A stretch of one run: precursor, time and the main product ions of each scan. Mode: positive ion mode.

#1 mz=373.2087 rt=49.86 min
331.193 4 / 371.193 4 / 371.274 4 / 373.214 100

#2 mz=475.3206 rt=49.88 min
135.006 5 / 157.093 7 / 473.346 6 / 475.326 100

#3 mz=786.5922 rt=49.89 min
138.117 7 / 146.985 16 / 184.073 100 / 185.076 11 / 202.128 7 / 373.215 6 / 504.237 6 / 600.501 6 / 605.559 8 / 639.268 7 / 648.602 7 / 723.492 8 / 731.507 10 / 782.567 17 / 783.564 20 / 784.500 21 / 784.580 13 / 786.600 34

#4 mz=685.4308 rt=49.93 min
135.000 4 / 175.148 6 / 389.199 5 / 611.229 4 / 664.100 5 / 683.236 7 / 683.442 7 / 685.435 100

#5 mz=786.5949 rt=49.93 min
124.085 7 / 125.124 7 / 146.981 17 / 184.073 100 / 185.072 12 / 467.248 5 / 577.521 7 / 599.504 9 / 607.521 8 / 625.506 8 / 724.484 5 / 731.502 8 / 782.559 11 / 783.586 16 / 784.486 11 / 784.572 12 / 784.596 13 / 786.604 33

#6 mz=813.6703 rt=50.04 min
135.107 11 / 146.984 6 / 148.987 7 / 150.129 100 / 151.128 14 / 184.073 28 / 208.000 11 / 505.336 6 / 549.497 6 / 628.532 4 / 633.887 7 / 747.482 5 / 784.588 6 / 810.533 10 / 810.575 15 / 810.606 16 / 811.618 5 / 813.680 13

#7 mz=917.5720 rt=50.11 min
308.202 70 / 781.651 51 / 784.531 51 / 917.580 100

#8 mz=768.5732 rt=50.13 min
108.084 5 / 120.965 9 / 125.005 6 / 146.982 12 / 164.009 10 / 184.074 100 / 185.080 5 / 195.105 6 / 491.423 7 / 586.476 6 / 603.554 10 / 625.521 7 / 626.492 5 / 699.235 5 / 707.477 6 / 727.437 6 / 766.550 15 / 768.583 20

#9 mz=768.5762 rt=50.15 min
146.982 17 / 164.009 14 / 173.855 5 / 182.976 5 / 184.074 100 / 185.077 9 / 482.361 7 / 492.414 6 / 563.482 5 / 623.494 5 / 625.517 5 / 626.525 7 / 629.546 8 / 630.543 9 / 764.499 8 / 765.529 6 / 766.543 17 / 768.584 31

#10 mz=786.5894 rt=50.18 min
146.981 20 / 184.074 100 / 185.082 7 / 265.257 5 / 301.227 4 / 349.206 4 / 371.182 6 / 457.236 6 / 601.492 8 / 602.522 4 / 603.548 10 / 607.499 6 / 731.487 6 / 782.551 13 / 783.560 12 / 783.597 9 / 784.491 13 / 784.574 14

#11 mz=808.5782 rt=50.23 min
146.981 30 / 150.129 100 / 151.130 12 / 161.128 6 / 184.073 56 / 207.999 11 / 467.242 5 / 603.520 12 / 604.527 13 / 604.579 5 / 605.532 5 / 625.513 16 / 627.548 8 / 749.493 11 / 806.521 6 / 806.583 7 / 806.625 6 / 808.573 15

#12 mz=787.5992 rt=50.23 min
146.982 10 / 184.075 100 / 185.083 21 / 186.074 7 / 211.118 7 / 603.534 6 / 607.498 9 / 645.472 7 / 725.472 8 / 733.496 9 / 783.570 11 / 784.468 7 / 784.509 8 / 784.571 16 / 784.989 9 / 785.483 8 / 785.592 12 / 787.589 10

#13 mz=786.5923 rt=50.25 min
122.093 22 / 123.095 7 / 125.106 8 / 146.984 27 / 164.011 10 / 184.075 100 / 185.081 18 / 186.082 7 / 207.993 7 / 577.520 9 / 600.543 7 / 603.536 9 / 605.566 7 / 731.475 8 / 782.571 12 / 783.588 15 / 784.489 10 / 786.600 33

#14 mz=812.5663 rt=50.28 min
104.110 8 / 135.104 14 / 146.983 12 / 150.128 100 / 151.130 20 / 152.140 5 / 171.109 4 / 184.076 34 / 185.992 4 / 207.997 5 / 339.295 4 / 604.538 8 / 625.525 4 / 627.536 4 / 808.569 13 / 808.613 9 / 809.586 14 / 810.583 9

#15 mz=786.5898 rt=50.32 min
120.970 6 / 122.096 10 / 123.099 5 / 124.998 6 / 146.981 13 / 167.977 6 / 184.076 100 / 185.076 12 / 607.522 5 / 608.526 5 / 647.513 6 / 680.717 5 / 731.512 10 / 732.496 5 / 782.575 6 / 784.474 13 / 784.574 9 / 786.599 19

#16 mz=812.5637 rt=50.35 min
146.983 3 / 150.128 100 / 151.132 13 / 184.076 23 / 207.996 5 / 627.545 4 / 629.556 4 / 808.582 4 / 809.587 6 / 809.815 3 / 810.556 4 / 810.612 11 / 811.030 7

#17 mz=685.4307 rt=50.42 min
118.966 3 / 433.814 3 / 504.326 3 / 547.473 2 / 548.474 2 / 615.476 3 / 618.529 2 / 663.461 3 / 668.670 3 / 683.243 2 / 683.316 2 / 683.446 4 / 683.622 2 / 683.769 4 / 685.435 100

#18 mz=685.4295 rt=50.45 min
150.131 2 / 391.862 2 / 548.478 2 / 619.456 2 / 683.062 2 / 683.253 3 / 683.453 3 / 685.436 100

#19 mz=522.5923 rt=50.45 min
270.319 4 / 322.861 3 / 392.849 3 / 458.854 5 / 519.325 3 / 519.373 2 / 520.358 3 / 520.563 3 / 522.599 100

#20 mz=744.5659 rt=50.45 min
135.122 10 / 137.138 7 / 175.147 13 / 184.075 100 / 185.074 8 / 313.262 5 / 385.266 8 / 474.948 7 / 600.513 17 / 603.541 15 / 604.530 8 / 607.518 6 / 709.385 7 / 742.573 14 / 744.575 30

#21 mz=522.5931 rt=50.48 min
98.984 3 / 270.316 2 / 271.324 2 / 519.340 3 / 522.596 100

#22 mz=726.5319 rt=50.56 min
146.980 4 / 184.072 6 / 337.314 5 / 363.297 5 / 441.290 6 / 495.276 7 / 620.031 5 / 659.400 7 / 685.436 100 / 685.565 6 / 686.437 41 / 687.443 12 / 688.432 5 / 724.526 5

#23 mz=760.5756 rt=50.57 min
120.964 9 / 164.005 11 / 175.152 9 / 184.075 100 / 185.078 6 / 485.180 6 / 573.463 5 / 621.474 7 / 625.532 6 / 756.539 7 / 757.503 11 / 757.542 19 / 758.417 8 / 758.546 7 / 758.603 8 / 760.581 21

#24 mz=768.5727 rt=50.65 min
120.971 7 / 146.979 24 / 164.007 11 / 184.075 100 / 339.290 6 / 461.261 6 / 569.463 7 / 585.484 6 / 603.552 7 / 625.523 11 / 626.534 7 / 629.542 6 / 707.498 8 / 764.526 6 / 765.501 6 / 765.579 5 / 766.525 13 / 766.999 8

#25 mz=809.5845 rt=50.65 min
111.038 5 / 118.135 4 / 146.982 4 / 150.127 100 / 151.129 8 / 184.075 16 / 207.995 4 / 301.364 5 / 345.873 4 / 349.210 20 / 350.212 8 / 625.514 4 / 626.536 9 / 743.417 9 / 743.596 5 / 744.430 4 / 807.595 5 / 809.585 7

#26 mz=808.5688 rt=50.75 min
146.979 7 / 150.128 100 / 151.132 8 / 184.073 13 / 195.131 4 / 331.741 4 / 350.227 5 / 601.524 5 / 603.526 5 / 625.503 9 / 749.566 4 / 782.584 4 / 804.560 5 / 805.522 7 / 805.606 5 / 805.659 7 / 806.536 6 / 808.577 11

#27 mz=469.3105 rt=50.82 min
224.058 6 / 354.729 6 / 469.311 100

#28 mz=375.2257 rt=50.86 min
373.251 45 / 375.223 100

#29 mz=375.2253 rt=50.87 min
286.702 18 / 373.230 22 / 375.223 100

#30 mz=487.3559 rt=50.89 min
135.005 4 / 217.779 6 / 240.928 7 / 382.374 4 / 485.286 3 / 485.376 6 / 485.686 6 / 487.362 100

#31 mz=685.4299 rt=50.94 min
375.225 1 / 639.768 1 / 670.647 1 / 683.429 2 / 683.605 1 / 683.780 1 / 685.438 100

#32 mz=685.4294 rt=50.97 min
150.135 1 / 387.245 1 / 496.812 1 / 685.437 100

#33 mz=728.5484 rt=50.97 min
184.072 6 / 338.295 3 / 363.305 3 / 375.226 4 / 392.287 3 / 495.286 3 / 551.343 5 / 608.423 4 / 663.469 3 / 685.343 4 / 685.434 100 / 686.440 64 / 687.435 21 / 688.438 9 / 726.454 3 / 726.510 4 / 726.765 5

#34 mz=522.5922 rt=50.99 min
111.115 2 / 123.051 2 / 270.311 4 / 271.312 1 / 413.268 1 / 519.331 1 / 520.352 2 / 522.596 100

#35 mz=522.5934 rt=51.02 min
270.271 1 / 270.316 6 / 271.319 3 / 315.084 1 / 322.862 1 / 519.337 1 / 519.800 1 / 520.346 1 / 522.595 100

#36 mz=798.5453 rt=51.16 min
121.088 4 / 133.080 6 / 136.113 100 / 137.116 14 / 146.983 4 / 164.013 4 / 167.976 4 / 184.072 7 / 305.278 4 / 458.841 4 / 619.444 4 / 754.358 4 / 755.353 7 / 756.343 4 / 766.510 5 / 795.645 14 / 796.521 11 / 796.658 8

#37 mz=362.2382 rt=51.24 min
90.977 4 / 158.963 4 / 226.953 13 / 282.867 6 / 300.285 3 / 300.883 4 / 300.937 4 / 362.241 100

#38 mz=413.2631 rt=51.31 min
301.148 14 / 411.212 5 / 413.267 100

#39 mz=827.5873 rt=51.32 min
162.127 5 / 164.144 100 / 165.149 15 / 184.074 10 / 787.289 5 / 808.556 7 / 825.574 9

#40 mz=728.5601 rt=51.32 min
184.076 4 / 337.257 3 / 339.291 3 / 685.434 100 / 686.438 58 / 686.561 4 / 687.440 18 / 688.441 5 / 700.971 4

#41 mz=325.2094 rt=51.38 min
108.906 5 / 186.220 7 / 198.098 6 / 282.026 6 / 300.051 7 / 301.055 5 / 323.125 4 / 325.210 100

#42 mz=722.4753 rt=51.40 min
155.111 3 / 303.872 3 / 681.474 4 / 685.438 100 / 686.437 25 / 720.562 4 / 722.478 11

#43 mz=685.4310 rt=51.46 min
682.476 1 / 683.198 1 / 683.254 1 / 683.439 1 / 683.539 1 / 685.436 100

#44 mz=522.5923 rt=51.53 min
130.153 6 / 130.166 12 / 222.899 5 / 240.926 10 / 270.318 6 / 272.329 6 / 520.000 8 / 522.594 100

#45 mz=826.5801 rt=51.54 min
149.118 9 / 161.109 15 / 162.129 6 / 164.144 100 / 165.148 11 / 184.074 6 / 403.301 8 / 413.276 5 / 513.231 5 / 645.482 5 / 686.420 5 / 785.358 8 / 823.506 5 / 823.627 5 / 823.690 9 / 824.871 5

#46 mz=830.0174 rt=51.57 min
86.115 8 / 120.083 8 / 147.984 9 / 164.144 100 / 165.145 11 / 166.147 7 / 184.074 11 / 764.548 7 / 788.310 6 / 826.573 6 / 827.187 7 / 827.547 6 / 830.021 28

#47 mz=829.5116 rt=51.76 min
162.104 5 / 164.144 100 / 165.147 14 / 166.148 5 / 184.073 3 / 208.001 4 / 393.266 6 / 625.510 4 / 774.518 5 / 787.348 5 / 827.686 6 / 829.512 17

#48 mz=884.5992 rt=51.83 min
225.146 9 / 226.229 5 / 226.957 4 / 813.505 4 / 852.041 6 / 852.563 4 / 881.515 5 / 881.715 4 / 882.691 6 / 883.046 4 / 884.606 100

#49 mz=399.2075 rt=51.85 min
164.146 4 / 190.595 5 / 243.057 4 / 399.211 100

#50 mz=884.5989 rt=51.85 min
722.564 7 / 770.602 5 / 797.610 3 / 821.528 5 / 851.537 9 / 852.548 3 / 880.531 6 / 881.221 5 / 882.600 4 / 882.699 5 / 884.603 100

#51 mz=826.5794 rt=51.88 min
120.967 7 / 149.119 7 / 161.112 6 / 162.117 4 / 164.144 100 / 165.146 20 / 184.078 5 / 459.505 6 / 487.232 4 / 686.431 6 / 730.457 5 / 822.635 7

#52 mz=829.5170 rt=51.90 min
164.143 100 / 165.142 7 / 277.175 6 / 782.575 6 / 788.345 4 / 826.563 8 / 827.557 5 / 827.612 4 / 827.690 4 / 829.519 24

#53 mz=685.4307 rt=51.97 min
684.420 1 / 685.319 1 / 685.437 100

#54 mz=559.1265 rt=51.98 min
485.414 6 / 486.444 6 / 557.356 6 / 557.532 4 / 559.130 100

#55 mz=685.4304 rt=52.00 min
684.842 1 / 685.437 100

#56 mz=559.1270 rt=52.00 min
240.916 4 / 352.916 4 / 444.874 9 / 557.427 3 / 557.582 3 / 559.132 100

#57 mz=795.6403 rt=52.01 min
120.079 6 / 121.982 5 / 130.159 13 / 133.074 6 / 136.112 100 / 137.116 7 / 146.001 4 / 164.011 4 / 184.078 5 / 727.576 5 / 732.518 4 / 753.337 3 / 755.330 4 / 755.375 5 / 791.505 5 / 791.583 4 / 793.612 6 / 795.651 19

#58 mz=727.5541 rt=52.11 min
685.437 100 / 686.436 50 / 687.443 18 / 688.435 4

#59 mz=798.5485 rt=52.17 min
120.965 8 / 121.087 5 / 133.076 5 / 134.089 4 / 136.112 100 / 137.114 16 / 138.111 6 / 164.013 8 / 167.981 5 / 184.071 11 / 508.984 6 / 675.552 5 / 795.495 6 / 795.640 8 / 796.523 11 / 796.654 29

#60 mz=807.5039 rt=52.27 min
135.102 4 / 146.985 6 / 147.093 5 / 150.129 100 / 184.075 3 / 327.231 3 / 625.527 3 / 626.521 3 / 749.489 3 / 761.557 3 / 804.526 3 / 805.510 3 / 807.505 13

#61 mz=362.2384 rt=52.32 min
148.122 8 / 150.129 6 / 158.962 16 / 164.097 8 / 226.960 6 / 230.067 5 / 240.052 7 / 362.243 100

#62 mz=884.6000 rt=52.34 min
184.074 3 / 218.109 3 / 240.062 3 / 335.216 4 / 851.542 6 / 852.010 4 / 881.525 3 / 881.768 4 / 884.604 100

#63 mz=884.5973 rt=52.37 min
159.063 3 / 221.127 3 / 335.236 2 / 699.516 2 / 798.633 4 / 818.550 3 / 819.485 2 / 851.511 2 / 852.032 4 / 880.706 3 / 881.664 3 / 882.845 3 / 884.610 100

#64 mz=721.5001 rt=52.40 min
184.082 4 / 495.271 7 / 497.306 4 / 685.437 100 / 686.443 8 / 721.508 25

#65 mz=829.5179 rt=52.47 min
150.128 8 / 164.145 100 / 165.146 9 / 166.119 5 / 166.153 5 / 184.076 3 / 645.467 6 / 707.502 6 / 760.471 6 / 786.337 4 / 787.288 4 / 787.328 5 / 824.257 5 / 827.584 7 / 827.660 5 / 829.525 20

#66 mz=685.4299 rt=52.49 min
440.210 1 / 452.289 1 / 617.480 1 / 676.026 1 / 683.247 1 / 683.437 1 / 683.447 1 / 685.436 100

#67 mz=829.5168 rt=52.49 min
150.119 7 / 162.110 5 / 164.143 100 / 165.147 10 / 184.076 10 / 697.563 5 / 761.432 7 / 767.616 4 / 810.201 7 / 825.516 5 / 826.561 6 / 827.629 6 / 827.989 7 / 829.521 20

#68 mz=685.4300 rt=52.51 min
137.870 1 / 659.795 1 / 682.482 1 / 683.250 1 / 683.434 1 / 683.790 1 / 685.437 100

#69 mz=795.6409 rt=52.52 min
120.088 5 / 121.086 8 / 130.160 13 / 136.112 100 / 146.980 5 / 184.074 18 / 459.246 6 / 459.796 6 / 487.210 5 / 489.660 6 / 495.262 5 / 514.384 5 / 727.567 5 / 753.347 5 / 755.482 5 / 792.539 7 / 792.586 8 / 795.636 14

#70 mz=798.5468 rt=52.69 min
91.051 5 / 121.089 10 / 133.072 7 / 136.114 100 / 137.113 14 / 137.156 5 / 139.124 5 / 146.977 6 / 164.009 5 / 184.073 7 / 186.000 5 / 487.235 6 / 553.835 5 / 583.388 5 / 795.638 13 / 796.536 10 / 796.650 6 / 798.546 9

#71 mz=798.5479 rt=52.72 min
118.055 8 / 121.095 5 / 135.092 5 / 136.111 100 / 137.115 10 / 146.976 7 / 164.010 5 / 184.072 7 / 487.217 6 / 515.412 6 / 545.529 8 / 755.376 10 / 763.964 5 / 795.534 8 / 795.648 16 / 796.523 24 / 796.665 6 / 798.547 5

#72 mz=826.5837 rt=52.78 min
134.094 6 / 146.987 7 / 150.050 8 / 161.109 17 / 163.132 8 / 164.143 100 / 165.148 18 / 184.074 9 / 769.466 6 / 782.341 8 / 785.328 21 / 786.005 8 / 787.351 11 / 788.326 7 / 823.654 8 / 824.534 8 / 824.641 21 / 826.575 7

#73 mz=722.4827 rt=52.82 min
98.990 5 / 302.207 6 / 519.099 5 / 683.347 3 / 685.434 100 / 685.614 4 / 686.436 21 / 687.416 7 / 719.955 3

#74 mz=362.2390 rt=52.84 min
154.087 6 / 158.963 29 / 226.946 9 / 226.988 5 / 230.046 4 / 300.891 6 / 344.237 6 / 362.240 100

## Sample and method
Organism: Homo sapiens
MS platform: maXis
Study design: Metabolomics of human cystic fibrosis lung tissue samples analysed by mass spectrometry.
Sample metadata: method: maXis instrument; material: lung tissue; clinical group: cystic fibrosis
Project: CysticFibrosis LungTissue
Tags: Cysticn Fibrosis, lung
Repository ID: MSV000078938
